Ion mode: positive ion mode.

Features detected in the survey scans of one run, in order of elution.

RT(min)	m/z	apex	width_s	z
12.40	703.391	3.7e1	7	-
12.40	489.254	2.5e1	5	-
12.41	140.996	2.9e1	24	-
12.42	529.253	3.5e1	7	-
12.42	336.266	3.2e1	8	-
12.43	507.279	2.3e1	7	-
12.44	139.990	4.7e1	16	-
12.49	141.957	2.6e1	5	-
12.50	182.965	2.2e1	6	-
12.51	539.321	6.7e1	4	-
12.51	141.982	2.9e1	4	-
12.51	433.237	2.4e1	6	-
12.52	113.965	3.3e1	10	-
12.52	337.268	2.7e1	2	-
12.52	263.239	3.0e1	5	-
12.55	113.964	3.3e1	9	1
12.56	544.336	5.6e1	6	-
12.56	412.200	2.9e1	5	-
12.57	703.399	2.2e1	6	1
12.58	149.025	5.9e1	7	-
12.59	184.987	4.4e1	8	-
12.59	186.967	2.3e1	3	-
12.59	433.238	2.2e1	5	-
12.60	301.139	4.5e1	5	-
12.61	301.144	5.7e1	5	-
12.62	115.966	3.1e1	18	-
12.63	524.295	3.2e1	4	-
12.63	141.958	2.9e1	8	-
12.68	182.969	2.3e1	5	-
12.69	184.984	3.8e1	6	-
12.70	113.015	2.6e1	23	-
12.70	113.964	2.6e1	16	-
12.70	141.985	2.6e1	3	-
12.71	158.961	4.3e1	8	-
12.73	546.321	6.1e1	6	-
12.73	140.994	2.5e1	7	-
12.73	580.325	2.4e1	6	-
12.73	547.311	2.4e1	4	-
12.74	184.989	3.7e1	4	-
12.74	423.305	2.1e1	5	-
12.76	115.966	3.1e1	8	-
12.77	545.380	2.5e1	6	-
12.78	622.373	5.0e1	4	-
12.78	303.688	2.6e1	5	-
12.79	589.365	3.1e1	5	-
12.79	623.366	2.3e1	5	-
12.80	184.984	3.9e1	5	-
12.83	158.963	3.1e1	13	-
12.86	141.961	3.2e1	3	-
12.86	182.962	2.7e1	4	-
12.89	471.247	5.2e1	9	-
12.89	140.996	2.7e1	9	-
12.89	186.982	2.1e1	11	-
12.90	489.261	5.7e1	10	-
12.91	335.262	6.8e1	6	1
12.94	491.273	7.5e1	11	-
12.95	491.279	7.1e1	9	-
12.95	563.201	3.0e1	7	-
12.96	182.970	3.2e1	9	-
12.98	580.317	3.6e1	4	-
12.98	563.209	2.4e1	3	-
12.99	184.987	4.4e1	24	-
12.99	334.305	2.9e1	5	-
12.99	713.462	2.4e1	3	-
13.00	503.274	2.8e1	4	-
13.00	527.376	2.2e1	5	-
13.01	565.204	5.9e1	11	-
13.01	497.305	5.2e1	5	1
13.01	812.463	4.9e1	9	1
13.01	926.429	5.2e1	5	-
13.02	749.428	5.1e1	7	-
13.02	622.373	5.0e1	5	1
13.02	719.362	4.2e1	7	-
13.02	770.504	3.3e1	6	-
13.02	719.852	2.7e1	8	2
13.02	243.890	2.2e1	5	-
13.03	271.085	7.6e1	6	-
13.03	926.442	5.3e1	8	-
13.03	927.432	5.2e1	4	1
13.03	271.186	3.5e1	5	-
13.03	273.082	3.1e1	6	-
13.03	828.428	3.0e1	3	-
13.04	588.361	9.1e1	5	1
13.04	901.471	8.3e1	4	2
13.04	271.088	6.9e1	6	-
13.04	829.452	5.1e1	6	1
13.04	898.489	4.3e1	5	-
13.04	855.501	3.5e1	6	-
13.04	467.221	3.4e1	5	-
13.04	595.289	3.3e1	4	-
13.04	464.721	3.0e1	3	-
13.04	649.405	2.5e1	8	-
13.04	975.427	2.4e1	5	-
13.04	789.403	2.3e1	4	-
13.04	633.391	2.2e1	3	-
13.05	464.211	4.5e1	6	-
13.05	975.452	2.8e1	6	-
13.05	649.391	2.2e1	5	-
13.07	634.423	2.2e1	6	-
13.08	100.508	5.1e1	53	-
13.11	497.311	2.7e1	6	-
13.12	466.213	8.2e1	4	-
13.12	827.943	3.3e1	5	1
13.12	447.221	3.3e1	3	-
13.12	140.994	2.7e1	7	-
13.12	742.476	7.7e1	4	1
13.12	901.979	5.6e1	4	2
13.12	547.397	3.2e1	4	-
13.12	829.458	3.0e1	4	-
13.12	596.287	2.6e1	6	-
13.13	271.192	5.2e1	7	-
13.13	335.155	4.3e1	5	-
13.13	855.488	3.0e1	4	-
13.13	926.415	2.6e1	5	-
13.14	595.294	8.8e1	6	1
13.14	533.395	5.7e1	4	-
13.14	279.194	4.4e1	3	1
13.14	713.474	3.4e1	4	-
13.14	141.983	3.1e1	6	-
13.14	182.965	2.7e1	5	-
13.14	682.341	2.3e1	5	2
13.16	115.967	2.6e1	8	-
13.16	813.469	2.1e1	8	1
13.17	184.989	4.5e1	9	-
13.18	261.223	3.7e1	7	-
13.20	115.963	2.7e1	8	-
13.22	418.239	4.0e1	6	-
13.22	492.175	3.5e1	6	-
13.22	269.173	2.3e1	6	-
13.23	493.167	4.5e1	6	-
13.23	113.015	3.0e1	24	-
13.23	489.174	2.4e1	9	-
13.23	263.235	7.3e1	5	-
13.23	870.507	3.4e1	6	-
13.23	925.419	2.2e1	5	-
13.24	245.225	2.6e1	8	-
13.24	925.406	2.2e1	5	-
13.25	491.171	9.6e1	8	-
13.25	869.491	8.3e1	7	-
13.25	493.159	4.4e1	6	-
13.27	263.238	6.9e1	7	1
13.28	143.964	3.9e1	10	-
13.28	113.962	2.6e1	14	-
13.28	491.165	7.5e1	4	-
13.29	545.385	4.1e1	8	-
13.29	779.447	3.4e1	9	-
13.29	515.325	2.7e1	3	-
13.33	143.961	4.1e1	40	-
13.33	141.985	2.9e1	12	-
13.35	111.520	5.1e1	24	-
13.35	140.996	3.2e1	20	-
13.35	335.256	2.6e1	8	-
13.37	261.225	4.4e1	5	-
13.37	184.986	4.3e1	20	-
13.38	139.989	6.6e1	59	-
13.39	182.963	2.4e1	6	-
13.41	780.462	2.6e1	8	-
13.44	779.461	5.4e1	8	-
13.44	143.960	4.3e1	11	-
13.45	779.450	4.9e1	5	-
13.46	536.187	2.9e1	6	-
13.47	492.270	2.2e1	4	-
13.48	290.610	8.2e1	6	-
13.49	524.369	3.7e1	4	-
13.49	973.454	2.8e1	3	-
13.49	768.506	2.2e1	6	-
13.50	747.420	2.9e1	6	-
13.50	1025.437	2.4e1	3	-
13.50	473.265	6.0e1	16	-
13.50	509.284	5.6e1	15	-
13.50	780.309	2.5e1	3	-
13.51	491.276	9.5e1	15	1
13.51	992.561	3.9e1	7	-
13.52	917.519	8.7e1	16	1
13.52	537.187	7.3e1	10	-
13.52	300.976	3.5e1	8	-
13.52	539.681	3.0e1	7	-
13.52	435.253	2.3e1	5	-
13.52	641.118	2.2e1	3	-
13.53	528.324	6.0e1	7	-
13.53	502.223	2.8e1	7	-
13.53	547.392	2.6e1	4	-
13.54	290.607	9.6e1	11	2
13.54	529.384	9.2e1	7	1
13.54	512.226	7.0e1	6	2
13.54	1504.715	6.4e1	5	1
13.54	888.525	6.1e1	8	-
13.54	536.182	5.1e1	11	-
13.54	887.498	4.2e1	4	-
13.54	780.321	3.4e1	6	-
13.54	1045.442	3.0e1	9	-
13.54	781.826	2.4e1	5	-
13.54	1043.426	2.4e1	6	-
13.54	1026.442	2.4e1	6	-
13.54	706.336	2.3e1	6	-
13.54	705.846	2.1e1	8	-
13.54	582.203	2.1e1	8	-
13.55	1503.722	8.2e1	8	1
13.55	538.185	3.7e1	15	-
13.55	1501.718	3.2e1	2	-
